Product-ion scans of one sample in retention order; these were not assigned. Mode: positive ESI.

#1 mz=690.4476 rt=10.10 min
463.3533 12
667.4528 93
667.7918 99
668.1279 66
668.4584 36
668.7990 21
686.8005 100
687.1322 64
687.4714 66
687.8050 36

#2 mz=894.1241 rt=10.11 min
117.0906 12
539.2460 39
540.2413 21
615.2620 8
841.5638 9
841.9300 10
891.1454 29
891.6273 13
892.1359 10
894.1212 100

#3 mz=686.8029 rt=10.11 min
117.0903 21
286.8637 10
667.4550 32
667.7856 46
668.1241 38
668.4749 10
684.4888 9
684.9673 8
685.1526 14
686.7995 100

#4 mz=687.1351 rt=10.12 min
81.0323 8
331.2321 8
667.4642 35
667.7854 34
668.1199 12
683.4460 8
684.4576 12
684.8151 14
685.4354 88
687.1354 100

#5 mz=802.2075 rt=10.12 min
81.0322 9
87.0426 14
99.0795 11
115.0738 8
784.2006 22
799.2276 15
799.5643 11
799.8923 8
800.5505 44
802.2036 100

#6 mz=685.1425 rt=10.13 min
117.0893 69
157.1233 88
175.1324 60
186.1222 84
244.1684 91
273.1907 66
287.1910 100
408.2572 78
421.9557 58
667.4639 90

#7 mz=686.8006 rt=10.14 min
99.0801 7
117.0903 8
447.3059 7
505.3304 8
621.4166 9
667.4532 18
667.7979 16
668.4522 9
684.8202 8
686.8002 100

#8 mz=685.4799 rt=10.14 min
81.0303 48
117.0910 56
186.1263 59
247.8332 51
495.3169 49
525.3485 55
667.4612 100
667.7906 52
667.8981 53
683.4599 55

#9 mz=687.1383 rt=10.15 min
117.0910 6
175.1321 5
273.1867 4
667.4590 10
667.7850 9
668.1163 6
684.8085 6
685.1473 10
685.4329 42
687.1364 100

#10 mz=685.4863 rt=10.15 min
99.0800 60
117.0902 100
186.1248 67
215.1448 63
247.8321 79
438.2810 91
621.4236 63
667.7924 77
668.4648 53
679.4597 83

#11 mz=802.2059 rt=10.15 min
87.0454 21
261.1649 11
467.8158 9
738.5129 9
783.5302 17
783.8805 13
784.2104 12
799.5272 8
800.5481 46
802.2035 100

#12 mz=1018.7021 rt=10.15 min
186.1209 6
233.1723 8
989.6852 12
990.1993 9
995.6654 7
1015.2166 11
1015.7095 12
1016.2319 13
1016.7213 17
1018.7122 100

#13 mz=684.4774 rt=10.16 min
99.0804 66
117.0901 100
157.1162 55
273.1857 64
306.2033 55
338.1056 70
366.1385 75
670.4382 67
679.4656 57
680.4995 55

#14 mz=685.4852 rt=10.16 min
99.0802 48
117.0918 100
186.1237 55
215.1452 36
247.8289 60
305.8567 32
389.2595 34
447.2900 39
667.7917 34
679.4576 42

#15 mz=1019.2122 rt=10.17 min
989.6851 10
990.1893 10
990.6750 6
1015.6846 10
1016.0341 5
1016.2178 16
1016.7294 19
1017.2286 13
1017.6909 77
1019.2079 100

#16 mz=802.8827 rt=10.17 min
87.0442 20
101.0973 10
783.5339 9
783.8802 16
784.2064 7
784.5541 10
800.5574 22
800.8850 30
801.2278 16
802.8780 100

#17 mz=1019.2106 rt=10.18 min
621.4162 4
990.1883 7
1015.2147 8
1015.7191 12
1016.2283 17
1016.6738 4
1016.7366 17
1017.2397 13
1017.6947 41
1019.2109 100

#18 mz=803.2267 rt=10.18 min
87.0449 16
99.0822 9
233.1770 9
783.8900 7
800.0337 7
800.5554 18
800.8882 16
801.2222 33
801.5506 10
803.2216 100

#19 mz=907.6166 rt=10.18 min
337.1036 9
730.0317 9
864.5730 11
884.6036 16
903.1342 18
903.6160 14
904.6288 11
905.1373 30
905.6406 33
907.6205 100

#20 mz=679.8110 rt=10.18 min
81.0310 6
117.0921 7
337.1052 77
338.1049 15
365.1359 100
366.1403 36
367.1401 7
676.7903 15
677.1214 22
677.4117 23

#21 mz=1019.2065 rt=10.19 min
795.5462 4
990.1965 3
1015.2094 8
1015.7156 13
1016.2330 17
1016.7369 14
1017.2443 10
1017.5946 3
1017.6925 40
1019.2101 100

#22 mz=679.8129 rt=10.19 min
117.0894 9
337.1035 61
338.1076 17
365.1355 100
366.1386 17
676.7849 13
677.1202 18
677.4091 18
677.4489 19
677.7875 8

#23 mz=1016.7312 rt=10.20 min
87.0434 47
115.0766 24
621.4260 20
679.4616 21
737.5116 31
911.6171 21
1012.7261 20
1013.7176 21
1015.2142 61
1016.7316 100

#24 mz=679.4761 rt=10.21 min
117.0903 7
337.1050 49
338.1048 9
365.1358 100
366.1388 29
676.7866 9
677.1244 21
677.4099 14
677.4487 11
677.7979 8

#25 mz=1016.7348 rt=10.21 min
87.0437 28
117.0919 12
447.2889 18
505.3307 16
563.3798 16
621.4150 15
737.4994 18
1014.2653 15
1015.2092 29
1016.7356 100

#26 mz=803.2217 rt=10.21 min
175.1341 7
233.1730 8
337.1089 8
783.5446 15
784.2101 7
800.5470 16
800.8968 22
801.2299 19
801.5692 19
803.2212 100

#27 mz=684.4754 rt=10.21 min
99.0799 87
117.0911 75
186.1260 63
233.1741 71
389.2500 65
447.2943 68
505.3305 77
563.3727 84
621.4146 80
679.4620 100

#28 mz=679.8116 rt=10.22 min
175.1333 11
337.1056 52
365.1364 100
366.1390 35
409.2636 8
467.3102 10
676.7841 12
677.1223 17
677.4088 19
677.4553 18

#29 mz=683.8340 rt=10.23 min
81.0301 68
117.0912 70
233.1746 53
325.2176 50
365.1376 100
366.1382 62
447.2969 61
505.3365 57
621.4181 62
679.4666 65

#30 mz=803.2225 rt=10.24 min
87.0423 6
117.0914 6
233.1747 12
438.2940 5
795.5327 7
800.5571 21
800.8935 25
801.2271 25
801.5668 27
803.2211 100

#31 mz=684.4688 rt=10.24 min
87.0437 78
117.0905 79
175.1326 63
186.1260 82
325.2188 97
389.2509 90
447.2970 100
496.3299 65
621.4174 65
679.4644 91

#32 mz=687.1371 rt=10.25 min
87.0434 3
117.0901 3
244.1657 3
267.1792 3
305.8724 3
325.2193 3
389.2563 3
685.1522 5
685.4370 42
687.1382 100

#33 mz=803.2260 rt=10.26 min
87.0449 13
117.0899 5
325.2189 8
467.3134 4
786.8643 4
800.5508 10
800.8979 10
801.2357 21
801.5712 24
803.2210 100

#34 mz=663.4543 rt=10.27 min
327.0771 31
383.1401 39
439.2034 49
495.2681 88
496.2733 15
551.3338 63
552.3358 23
607.3953 37
608.3948 31
663.4567 100

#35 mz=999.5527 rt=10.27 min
337.1052 100
338.1089 20
685.4357 13
686.4438 6

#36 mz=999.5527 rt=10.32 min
337.1034 100
338.1079 16
685.4387 16
686.4324 9

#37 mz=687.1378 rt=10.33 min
99.0805 2
117.0908 2
247.8302 2
305.8720 2
447.2899 2
621.4182 2
679.4608 3
685.1506 5
685.4348 55
687.1374 100

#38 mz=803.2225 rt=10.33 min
87.0432 6
117.0924 9
233.1748 4
554.3727 5
795.5347 5
800.5495 6
800.8903 6
801.2243 8
801.5607 15
803.2209 100

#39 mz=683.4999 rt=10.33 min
117.0907 86
409.2640 74
438.2875 72
447.2938 100
496.3279 65
505.3359 69
563.3774 83
621.4150 76
663.4573 89
679.4627 97

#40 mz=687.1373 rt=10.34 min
99.0796 2
267.1778 3
305.8744 3
389.2508 2
438.2863 2
467.3066 2
679.4614 3
685.1522 4
685.4361 48
687.1381 100

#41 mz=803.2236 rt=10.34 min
99.0817 5
389.2536 3
505.3302 5
554.3698 3
795.5483 6
800.5505 5
800.8836 6
801.2291 13
801.5626 16
803.2213 100

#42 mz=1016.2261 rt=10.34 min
447.2928 24
505.3389 20
563.3770 38
621.4158 23
679.4595 34
737.4985 41
795.5454 26
853.5925 30
911.6339 29
1016.2291 100

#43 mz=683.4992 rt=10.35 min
99.0808 65
117.0899 60
247.8273 51
267.1771 57
389.2522 86
438.2874 54
447.2929 81
563.3769 56
621.4181 58
679.4634 100

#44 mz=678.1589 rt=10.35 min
117.0899 17
247.8299 15
337.1040 47
365.1345 100
366.1389 30
389.2503 18
447.2937 17
495.2664 20
551.3237 15
663.4543 32

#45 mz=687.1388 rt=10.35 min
117.0909 2
186.1259 2
267.1782 3
325.2198 2
447.2928 2
621.4171 3
679.4633 3
685.1526 4
685.4367 34
687.1377 100

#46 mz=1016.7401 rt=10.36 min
117.0901 25
447.2935 19
505.3341 24
563.3703 23
679.4664 34
737.5014 29
795.5364 36
853.5929 20
911.6272 22
1016.7318 100

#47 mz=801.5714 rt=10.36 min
87.0428 23
101.0951 19
175.1309 24
447.2879 16
525.3525 18
737.5098 29
795.5495 36
798.8956 18
799.5751 22
801.5682 100

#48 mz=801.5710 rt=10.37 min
87.0437 25
101.0971 20
117.0911 27
325.2194 24
467.3072 21
737.4997 17
795.5544 29
795.9029 16
799.5889 24
801.5714 100

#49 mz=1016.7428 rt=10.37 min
447.2911 13
505.3336 13
563.3770 23
679.4577 24
737.5019 26
795.5514 16
796.5469 14
853.5662 20
911.6336 17
1016.7352 100

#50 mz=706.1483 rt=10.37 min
365.1363 100
366.1404 16
367.1483 10
661.4351 8
686.8067 63
687.1349 30
687.4755 33
687.8108 14
704.4793 17
706.1437 68

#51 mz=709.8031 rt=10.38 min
365.1350 100
366.1386 24
686.8033 60
687.1342 40
687.4733 30
687.8045 20
706.1443 31
706.4781 38
706.8272 21
707.4830 15

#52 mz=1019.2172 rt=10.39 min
505.3331 2
621.4173 2
679.4573 2
737.4980 2
795.5385 2
1016.2256 10
1016.7318 11
1017.2371 9
1017.6857 7
1019.2079 100

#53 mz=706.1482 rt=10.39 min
117.0923 9
365.1342 100
366.1370 26
686.8040 38
687.1383 22
687.4653 21
687.8006 8
704.1556 8
704.4871 7
706.1517 56

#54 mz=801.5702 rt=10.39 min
117.0900 17
438.2909 19
554.3703 17
583.3965 21
621.4216 23
679.4701 21
737.5012 18
795.5532 28
799.9161 18
801.5696 100

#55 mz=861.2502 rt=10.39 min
157.1239 10
215.1443 9
737.4942 9
802.8822 13
803.2189 21
803.8826 14
859.2722 13
859.5307 9
859.6082 20
861.2617 100

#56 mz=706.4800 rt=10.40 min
87.0455 7
117.0928 6
365.1353 100
366.1374 21
686.8061 27
687.1366 19
687.8085 8
704.4839 13
704.9741 6
706.4895 71

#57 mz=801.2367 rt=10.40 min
117.0921 52
409.2641 30
447.2919 36
467.3112 35
505.3326 36
554.3649 28
679.4614 28
738.4921 28
795.5474 49
801.2310 100

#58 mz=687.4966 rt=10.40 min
99.0793 9
175.1326 9
247.8292 9
438.2876 10
505.3365 8
621.4163 11
679.4623 14
685.1469 12
685.4359 100
685.8177 9

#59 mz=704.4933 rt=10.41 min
101.0992 7
115.0738 8
117.0880 12
305.8665 7
365.1349 100
366.1397 17
686.7952 16
687.1375 16
687.4788 10
702.4702 8

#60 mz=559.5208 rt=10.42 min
87.0431 2
226.9535 2
227.9589 1
330.3106 1
396.2704 2
457.2944 2
515.1030 2
515.3104 2
557.4418 1
559.5191 100

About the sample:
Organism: Homo sapiens
Mass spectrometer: maXis
Material: feces
Data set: Danone fermentation study
